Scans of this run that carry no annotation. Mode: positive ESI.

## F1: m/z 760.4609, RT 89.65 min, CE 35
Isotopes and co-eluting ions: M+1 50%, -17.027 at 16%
abundant (>40%): 743.3362. less abundant (10-40%): 639.2744. low abundance (<10%): 417.1053; 699.2642.

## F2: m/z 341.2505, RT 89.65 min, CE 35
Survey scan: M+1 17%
abundant (>40%): 323.2815.

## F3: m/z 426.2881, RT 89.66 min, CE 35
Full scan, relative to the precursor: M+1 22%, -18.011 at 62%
abundant (>40%): 128.8803; 390.0537; 391.3253; 408.1422; 409.2970. less abundant (10-40%): 139.1766; 141.0047; 167.0337; 184.9748; 252.1664; 256.0073; 263.2033; 281.3512; 285.2422; 296.3210; 314.1785; 361.0082; 366.3982; 385.2039; 403.2373.

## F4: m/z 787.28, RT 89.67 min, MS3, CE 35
abundant (>40%): 683.3029. less abundant (10-40%): 227.2393; 249.2073; 295.4690; 309.1748; 313.3078; 357.2440; 373.3089; 401.1814; 419.3920; 441.6642; 473.5129; 507.2411; 533.3240; 551.1055; 743.2377; 769.4328. low abundance (<10%): 225.2868; 269.1004; 323.1662; 327.2917; 374.8859; 417.0849; 459.4861; 523.2806; 549.2520; 698.9904.

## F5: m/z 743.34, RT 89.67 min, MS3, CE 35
abundant (>40%): 221.2270; 327.2378; 339.1752; 373.1954; 401.0511; 415.4009; 535.2591; 592.9726; 595.3371; 611.3448; 639.2047; 724.9464. less abundant (10-40%): 255.4340; 311.2514; 312.9738; 444.3959; 489.0443; 532.7969; 637.5511; 655.3128; 694.9104; 699.2784.

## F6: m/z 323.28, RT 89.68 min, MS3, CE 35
abundant (>40%): 168.9999; 305.3268. less abundant (10-40%): 163.0741; 167.1843; 183.0935; 197.1263; 245.1537; 247.2816; 277.1390; 287.3647; 295.2183. low abundance (<10%): 116.9373; 120.9516; 138.9616; 145.0648; 147.1641; 149.1274; 155.0930; 156.8734; 189.0543; 204.9960; 207.0741; 211.2314; 218.9781; 225.3339; 237.2734; 251.3895; 279.2068.

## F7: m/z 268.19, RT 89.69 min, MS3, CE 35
abundant (>40%): 212.1808.

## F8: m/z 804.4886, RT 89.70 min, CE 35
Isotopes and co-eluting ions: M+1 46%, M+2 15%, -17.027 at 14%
abundant (>40%): 787.3300. less abundant (10-40%): 683.4236. low abundance (<10%): 373.2959.

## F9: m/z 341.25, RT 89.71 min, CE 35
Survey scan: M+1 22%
abundant (>40%): 323.2372. low abundance (<10%): 305.1646.

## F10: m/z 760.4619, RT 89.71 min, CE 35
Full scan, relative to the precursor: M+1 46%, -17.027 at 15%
abundant (>40%): 743.2468; 744.2680. less abundant (10-40%): 418.2308; 640.4477. low abundance (<10%): 639.4312; 655.8865; 699.3221.

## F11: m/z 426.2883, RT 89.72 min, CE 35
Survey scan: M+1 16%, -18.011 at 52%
abundant (>40%): 408.0730. less abundant (10-40%): 339.2567; 390.7985; 409.4182. low abundance (<10%): 188.8801; 195.1322; 254.1983; 256.8101; 268.2045; 308.1858; 327.1221; 332.1525; 335.4118; 357.1107; 369.9682; 378.3364; 394.9169; 397.8847.

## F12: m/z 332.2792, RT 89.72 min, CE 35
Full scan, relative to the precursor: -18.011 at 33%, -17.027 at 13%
abundant (>40%): 279.0679; 296.3109; 297.2949; 314.1897; 315.1536. less abundant (10-40%): 143.0340; 168.8809; 207.1505; 227.2139; 237.0708; 253.0609; 261.2532; 282.9172; 287.9335; 301.0839; 308.3542. low abundance (<10%): 154.9651; 183.0930; 215.1499; 238.9671; 243.0774; 254.9992; 268.1855; 269.0074; 279.7574.

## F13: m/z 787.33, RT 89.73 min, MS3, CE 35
abundant (>40%): 463.1710; 683.3151. less abundant (10-40%): 235.1941; 251.4504; 269.3477; 295.3527; 370.5200; 373.3346; 743.4717; 769.3229. low abundance (<10%): 264.9688; 419.2165.

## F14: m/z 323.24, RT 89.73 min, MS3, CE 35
abundant (>40%): 169.0856; 183.0938; 305.3115. less abundant (10-40%): 197.2813; 247.3269; 287.3037; 295.2796. low abundance (<10%): 119.0789; 124.6906; 132.9409; 142.9223; 155.1247; 161.1880; 191.1013; 205.2968; 209.1275; 237.2923; 259.5144; 263.2161; 265.3771.

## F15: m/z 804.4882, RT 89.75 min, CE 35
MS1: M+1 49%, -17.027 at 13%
abundant (>40%): 787.3459. less abundant (10-40%): 683.2481. low abundance (<10%): 353.1139; 373.1407; 699.3167; 743.1128.

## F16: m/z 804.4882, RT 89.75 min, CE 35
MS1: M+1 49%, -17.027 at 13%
abundant (>40%): 787.3221; 788.3850. less abundant (10-40%): 683.2953. low abundance (<10%): 373.2856; 416.8827; 684.3287; 743.3206.

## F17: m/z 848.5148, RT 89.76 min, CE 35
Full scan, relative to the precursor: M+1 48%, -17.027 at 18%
abundant (>40%): 831.4192. less abundant (10-40%): 373.0903; 727.3623. low abundance (<10%): 359.1275; 496.4761; 595.2983; 787.5173; 830.7069.

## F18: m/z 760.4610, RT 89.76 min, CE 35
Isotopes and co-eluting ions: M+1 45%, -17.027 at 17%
abundant (>40%): 743.3895; 744.4335. less abundant (10-40%): 640.3157; 682.3400. low abundance (<10%): 373.6911; 549.4016; 639.3304; 655.5059; 700.3629.

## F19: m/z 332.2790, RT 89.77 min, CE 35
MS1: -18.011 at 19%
abundant (>40%): 279.3137; 314.0932; 315.1723. less abundant (10-40%): 168.9189; 170.9979; 183.1861; 199.1799; 221.1027; 222.1992; 263.0907; 269.2057; 272.2865; 283.1337; 290.1955; 296.3311; 304.3218. low abundance (<10%): 135.1420; 156.0708; 187.0473; 192.8867; 212.9680; 224.9505; 253.1845; 254.1845; 273.9233; 297.0333; 301.1068; 302.3009.

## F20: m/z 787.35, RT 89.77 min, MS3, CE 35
abundant (>40%): 683.2667; 743.1899. less abundant (10-40%): 225.2667; 309.2818; 313.2397; 353.2129; 357.0680; 373.3893; 375.2636; 382.7552; 402.9751; 463.2859; 489.1382; 507.0416; 549.0492; 593.2971; 595.3088; 665.1302; 699.3557. low abundance (<10%): 261.1612; 295.3381; 329.1320; 396.8476; 400.0406; 416.8510; 504.6303; 629.7083; 639.3925.

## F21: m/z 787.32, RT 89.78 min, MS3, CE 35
abundant (>40%): 225.3816; 295.1798; 373.2062; 403.2628; 683.2354. less abundant (10-40%): 264.7475; 271.1091; 298.9479; 311.3279; 355.4082; 441.1074; 550.9682; 577.5347; 621.4645; 639.3871; 743.3771. low abundance (<10%): 249.1991; 329.5539.

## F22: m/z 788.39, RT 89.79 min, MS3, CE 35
abundant (>40%): 373.0735; 655.0571; 683.4286; 743.4715. less abundant (10-40%): 225.7385; 252.1631; 264.8763; 269.1434; 313.2035; 337.2959; 374.1075; 397.4340; 417.4204; 419.2792; 419.9659; 435.0475; 463.3926; 490.4889; 552.7457; 593.2538; 596.4655; 637.4578; 638.2279; 684.4103; 699.0412; 770.0615. low abundance (<10%): 446.2712; 744.3771.

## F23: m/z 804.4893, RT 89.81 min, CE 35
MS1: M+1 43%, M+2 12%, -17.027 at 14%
abundant (>40%): 787.2976; 788.2991. less abundant (10-40%): 683.2115; 684.3339. low abundance (<10%): 373.1829.

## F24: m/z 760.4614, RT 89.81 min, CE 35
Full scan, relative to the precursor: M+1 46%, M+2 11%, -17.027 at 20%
abundant (>40%): 743.2578; 744.2409. less abundant (10-40%): 640.2103. low abundance (<10%): 251.0053; 373.0862; 639.3120.

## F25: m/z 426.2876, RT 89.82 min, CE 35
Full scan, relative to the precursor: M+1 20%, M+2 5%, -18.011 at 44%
abundant (>40%): 263.1375; 408.1689. less abundant (10-40%): 134.8496; 138.8535; 179.0131; 245.1332; 282.9929; 304.2874; 314.3006; 318.3810; 332.2771; 340.2281; 357.3337; 365.1415; 373.4366; 377.1934; 398.3124; 409.3562. low abundance (<10%): 133.0234; 180.9000; 328.2536; 336.2233; 339.2267.

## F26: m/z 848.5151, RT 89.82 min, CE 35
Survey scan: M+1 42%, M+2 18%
abundant (>40%): 831.3785. less abundant (10-40%): 727.3738. low abundance (<10%): 373.2900; 637.1179; 830.3915.

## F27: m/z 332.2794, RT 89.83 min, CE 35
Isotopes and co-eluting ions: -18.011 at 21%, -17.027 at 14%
abundant (>40%): 314.2530; 315.1063; 323.1745. less abundant (10-40%): 169.1594; 200.1573; 223.0913; 227.1111; 254.0091; 268.9800; 271.9881; 297.1236. low abundance (<10%): 123.1183; 205.1089; 217.2503; 239.0305; 241.2829; 250.2417; 287.1474; 288.2615; 289.1062; 298.0759; 301.2358.

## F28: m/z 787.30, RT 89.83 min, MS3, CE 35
abundant (>40%): 242.8746; 267.1781; 373.4084. less abundant (10-40%): 299.3293; 315.1271; 424.0033; 681.3128.

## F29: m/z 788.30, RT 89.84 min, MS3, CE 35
abundant (>40%): 506.8392; 683.2408. less abundant (10-40%): 225.2221; 249.4233; 251.2003; 267.1118; 269.1692; 279.2470; 311.1688; 339.3906; 355.5324; 356.5969; 374.2661; 401.2363; 460.6115; 549.3989; 579.5161; 655.0428; 743.5609; 744.2103; 749.6370; 770.3532. low abundance (<10%): 299.4401; 313.1313; 329.0674; 358.0047; 412.5308; 769.5000.

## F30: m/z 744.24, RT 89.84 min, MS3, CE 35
abundant (>40%): 373.2991; 639.2515; 640.4799. less abundant (10-40%): 226.3468; 251.3916; 252.3707; 309.5026; 311.3160; 357.3652; 397.9737; 401.3693; 403.4807; 441.1383; 448.5285; 507.3812; 535.6157; 548.9235; 610.9138; 699.3505; 700.3749. low abundance (<10%): 221.1277; 263.3798; 264.9297; 271.1765; 353.1925; 392.9135; 420.1931; 464.2853.

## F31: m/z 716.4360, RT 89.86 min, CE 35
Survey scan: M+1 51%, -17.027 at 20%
abundant (>40%): 699.3137. low abundance (<10%): 595.1301; 681.4003.

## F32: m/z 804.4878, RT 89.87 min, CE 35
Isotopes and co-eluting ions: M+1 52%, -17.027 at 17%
abundant (>40%): 787.2711; 788.3240. less abundant (10-40%): 683.2525; 684.4081. low abundance (<10%): 264.9756; 309.2550; 743.6749.

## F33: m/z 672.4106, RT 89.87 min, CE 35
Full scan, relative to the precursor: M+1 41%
abundant (>40%): 655.3139. less abundant (10-40%): 551.3248. low abundance (<10%): 549.2642.

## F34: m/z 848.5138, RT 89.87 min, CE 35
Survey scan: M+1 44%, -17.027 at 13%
abundant (>40%): 831.2987. less abundant (10-40%): 417.1832; 727.4257. low abundance (<10%): 353.2937; 743.3596; 803.6681.

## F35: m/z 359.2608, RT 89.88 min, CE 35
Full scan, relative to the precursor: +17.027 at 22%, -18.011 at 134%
abundant (>40%): 341.3097. less abundant (10-40%): 251.1970. low abundance (<10%): 247.2971; 265.2653; 323.2185.

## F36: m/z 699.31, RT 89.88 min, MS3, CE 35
abundant (>40%): 225.1617; 595.1807. less abundant (10-40%): 249.0851; 251.1750; 261.2031; 357.1390; 611.2408. low abundance (<10%): 211.0583; 265.4369; 271.4960; 277.0137; 294.9716; 299.2250; 373.1282; 415.1014; 463.2772; 491.5322; 525.4037; 554.3463; 655.2629; 681.2620.

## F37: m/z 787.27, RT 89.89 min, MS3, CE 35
abundant (>40%): 373.4380; 683.1219; 743.2536; 765.8320. less abundant (10-40%): 365.5263; 401.2432; 549.2458; 699.2669. low abundance (<10%): 564.3135.

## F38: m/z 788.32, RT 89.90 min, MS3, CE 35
abundant (>40%): 373.1839; 374.6811; 400.8154; 683.1346. less abundant (10-40%): 266.1982; 295.3464; 308.8614; 313.4482; 417.3355; 463.3171; 491.4611; 639.4763; 684.7097; 699.1727; 743.5057; 744.2600. low abundance (<10%): 225.2351.

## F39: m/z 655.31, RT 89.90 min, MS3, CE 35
abundant (>40%): 551.1653. less abundant (10-40%): 220.9013; 223.3177; 224.8979; 373.2260; 416.9919; 463.3453; 611.0605. low abundance (<10%): 249.3458; 255.0801; 269.1920; 271.0800; 311.1525; 367.0824; 399.3484; 506.8008; 551.7950.

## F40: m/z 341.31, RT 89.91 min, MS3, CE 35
abundant (>40%): 233.2813; 251.1074; 323.2976. less abundant (10-40%): 121.1711; 135.0320; 151.2160; 163.0747; 173.2697; 175.2727; 247.1800; 257.2509; 299.4678. low abundance (<10%): 107.0810; 123.1279; 132.9738; 142.8912; 149.1246; 158.8808; 184.8756; 191.2461; 200.9479; 229.2523; 285.2863.

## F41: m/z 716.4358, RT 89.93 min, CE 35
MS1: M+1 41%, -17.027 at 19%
abundant (>40%): 699.3599. less abundant (10-40%): 595.2497.

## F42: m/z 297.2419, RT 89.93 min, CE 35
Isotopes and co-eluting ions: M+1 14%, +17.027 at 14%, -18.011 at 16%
abundant (>40%): 279.1554. less abundant (10-40%): 239.1430. low abundance (<10%): 197.1064; 221.2807; 243.0537; 261.1246; 280.2049.

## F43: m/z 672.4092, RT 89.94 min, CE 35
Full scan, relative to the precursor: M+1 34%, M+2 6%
abundant (>40%): 655.3592. less abundant (10-40%): 551.2883. low abundance (<10%): 225.2118; 265.1216; 311.1545; 417.1501; 637.1819; 653.4783.

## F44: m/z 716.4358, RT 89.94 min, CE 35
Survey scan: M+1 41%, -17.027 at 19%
abundant (>40%): 699.2624; 700.3832. less abundant (10-40%): 595.3001. low abundance (<10%): 596.0959.

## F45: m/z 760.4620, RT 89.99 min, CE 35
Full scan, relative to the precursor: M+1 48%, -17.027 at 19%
abundant (>40%): 743.2795. less abundant (10-40%): 639.3128. low abundance (<10%): 373.2665; 742.6556.

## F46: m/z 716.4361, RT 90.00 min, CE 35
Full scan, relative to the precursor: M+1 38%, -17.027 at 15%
abundant (>40%): 699.2932. less abundant (10-40%): 595.2255. low abundance (<10%): 416.9639.

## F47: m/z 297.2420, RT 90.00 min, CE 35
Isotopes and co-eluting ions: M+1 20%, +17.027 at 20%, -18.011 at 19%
abundant (>40%): 279.1827. less abundant (10-40%): 239.1719. low abundance (<10%): 197.0682; 237.2004; 261.1426.

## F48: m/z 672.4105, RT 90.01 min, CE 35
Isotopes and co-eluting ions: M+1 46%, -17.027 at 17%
abundant (>40%): 655.4166. less abundant (10-40%): 654.7719. low abundance (<10%): 417.0287; 551.2941.

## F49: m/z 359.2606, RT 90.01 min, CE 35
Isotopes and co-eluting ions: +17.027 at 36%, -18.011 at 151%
abundant (>40%): 341.2158. less abundant (10-40%): 251.2276; 265.2498. low abundance (<10%): 247.2218.

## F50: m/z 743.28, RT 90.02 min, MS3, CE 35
abundant (>40%): 639.4023. less abundant (10-40%): 235.4110; 372.9458; 447.2884; 507.5743; 699.4477; 725.5941. low abundance (<10%): 253.4403; 267.4860; 269.3065; 271.2739; 327.3259; 373.5478; 463.2132; 491.0370.

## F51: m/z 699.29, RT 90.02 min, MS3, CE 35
abundant (>40%): 595.3956. less abundant (10-40%): 313.1149; 329.3095; 353.1361; 373.4028; 377.5787; 401.1241; 417.0996; 419.2704; 463.1733; 491.6251; 655.1755. low abundance (<10%): 225.2213; 249.4751; 295.0984; 297.3120; 375.3810; 397.2928; 400.3763; 523.3292; 551.3322; 593.1617; 673.0607; 681.2512.

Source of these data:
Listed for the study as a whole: food metagenome, blank sample
Mass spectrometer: LTQ-FT (Thermo Fisher Scientific)
Sample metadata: organism: food metagenome; food: Lactic acid bacteria beverages
Project: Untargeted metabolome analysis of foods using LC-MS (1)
